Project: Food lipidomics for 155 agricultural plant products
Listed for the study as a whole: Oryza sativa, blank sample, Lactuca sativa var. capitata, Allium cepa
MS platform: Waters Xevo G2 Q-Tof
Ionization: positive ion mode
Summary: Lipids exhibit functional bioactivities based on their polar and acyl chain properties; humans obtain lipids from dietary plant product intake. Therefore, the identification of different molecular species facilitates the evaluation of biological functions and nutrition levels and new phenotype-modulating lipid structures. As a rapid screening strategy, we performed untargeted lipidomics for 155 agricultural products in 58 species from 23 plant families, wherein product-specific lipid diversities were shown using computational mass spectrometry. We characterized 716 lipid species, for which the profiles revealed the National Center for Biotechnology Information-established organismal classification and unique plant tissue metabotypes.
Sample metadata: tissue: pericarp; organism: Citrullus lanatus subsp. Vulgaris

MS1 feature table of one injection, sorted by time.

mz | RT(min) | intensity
1037.773 | 6.37 | 3.2e2
607.572 | 6.38 | 7.2e2
1036.782 | 6.38 | 5.9e2
714.686 | 6.38 | 5.5e2
741.742 | 6.38 | 3.6e2
744.591 | 6.39 | 1.2e3
845.635 | 6.39 | 8.6e2
756.573 | 6.39 | 6.3e2
1076.831 | 6.39 | 4.3e2
301.219 | 6.39 | 3.8e2
892.547 | 6.40 | 6.1e2
725.643 | 6.40 | 4.6e2
748.615 | 6.40 | 3.5e2
651.643 | 6.40 | 3.1e2
1074.819 | 6.41 | 9.8e2
1460.954 | 6.41 | 6.0e2
183.146 | 6.41 | 5.8e2
780.544 | 6.41 | 3.4e2
832.242 | 6.42 | 1.3e3
188.956 | 6.42 | 1.0e3
1056.807 | 6.42 | 9.4e2
171.147 | 6.42 | 7.0e2
1057.825 | 6.42 | 5.3e2
1462.014 | 6.42 | 3.6e2
740.635 | 6.43 | 7.1e2
1046.745 | 6.43 | 4.7e2
873.659 | 6.43 | 3.2e2
683.582 | 6.45 | 1.1e3
695.673 | 6.45 | 9.0e2
1460.983 | 6.45 | 7.6e2
1066.858 | 6.45 | 7.1e2
893.548 | 6.45 | 7.0e2
741.621 | 6.45 | 4.6e2
1216.925 | 6.45 | 4.4e2
409.383 | 6.46 | 9.8e2
637.594 | 6.46 | 8.8e2
945.756 | 6.46 | 8.0e2
826.712 | 6.46 | 5.4e2
637.573 | 6.46 | 5.1e2
785.672 | 6.47 | 9.6e2
756.552 | 6.47 | 9.5e2
155.119 | 6.47 | 4.7e2
137.111 | 6.47 | 3.6e2
427.376 | 6.48 | 6.1e2
199.176 | 6.48 | 4.7e2
151.122 | 6.49 | 6.0e2
149.026 | 6.49 | 5.6e2
125.109 | 6.49 | 5.1e2
392.285 | 6.49 | 4.8e2
894.520 | 6.49 | 4.6e2
848.724 | 6.49 | 4.4e2
696.682 | 6.49 | 3.5e2
155.115 | 6.49 | 6.8e2
199.170 | 6.49 | 4.9e2
912.763 | 6.49 | 4.1e2
747.604 | 6.49 | 3.7e2
151.126 | 6.49 | 3.3e2
946.763 | 6.50 | 1.0e3
1030.759 | 6.50 | 8.4e2
945.746 | 6.50 | 7.5e2
759.569 | 6.50 | 6.8e2
635.571 | 6.50 | 6.1e2
1056.786 | 6.50 | 5.0e2
410.380 | 6.50 | 3.2e2
581.577 | 6.50 | 6.4e2
301.217 | 6.50 | 4.5e2
846.668 | 6.50 | 3.7e2
563.538 | 6.51 | 3.5e2
864.666 | 6.51 | 5.9e2
427.378 | 6.52 | 5.5e2
747.603 | 6.52 | 5.5e2
786.591 | 6.52 | 5.4e2
781.643 | 6.52 | 5.0e2
759.584 | 6.52 | 3.6e2
824.696 | 6.52 | 3.4e2
826.698 | 6.53 | 8.3e2
823.666 | 6.53 | 4.1e2
957.778 | 6.53 | 3.5e2
782.648 | 6.53 | 8.7e2
874.529 | 6.53 | 6.3e2
785.666 | 6.53 | 5.2e2
682.666 | 6.53 | 4.2e2
863.673 | 6.54 | 1.3e3
756.567 | 6.54 | 9.4e2
955.755 | 6.54 | 6.7e2
183.147 | 6.54 | 5.5e2
506.493 | 6.54 | 5.3e2
409.381 | 6.54 | 4.6e2
1025.836 | 6.54 | 4.3e2
893.534 | 6.54 | 1.0e3
773.277 | 6.54 | 6.7e2
142.122 | 6.54 | 6.1e2
114.092 | 6.54 | 4.8e2
1460.944 | 6.54 | 4.4e2
1059.830 | 6.55 | 4.4e2
690.512 | 6.55 | 3.3e2
783.642 | 6.55 | 5.8e2
751.650 | 6.55 | 5.4e2
151.124 | 6.55 | 5.0e2
874.582 | 6.55 | 4.7e2
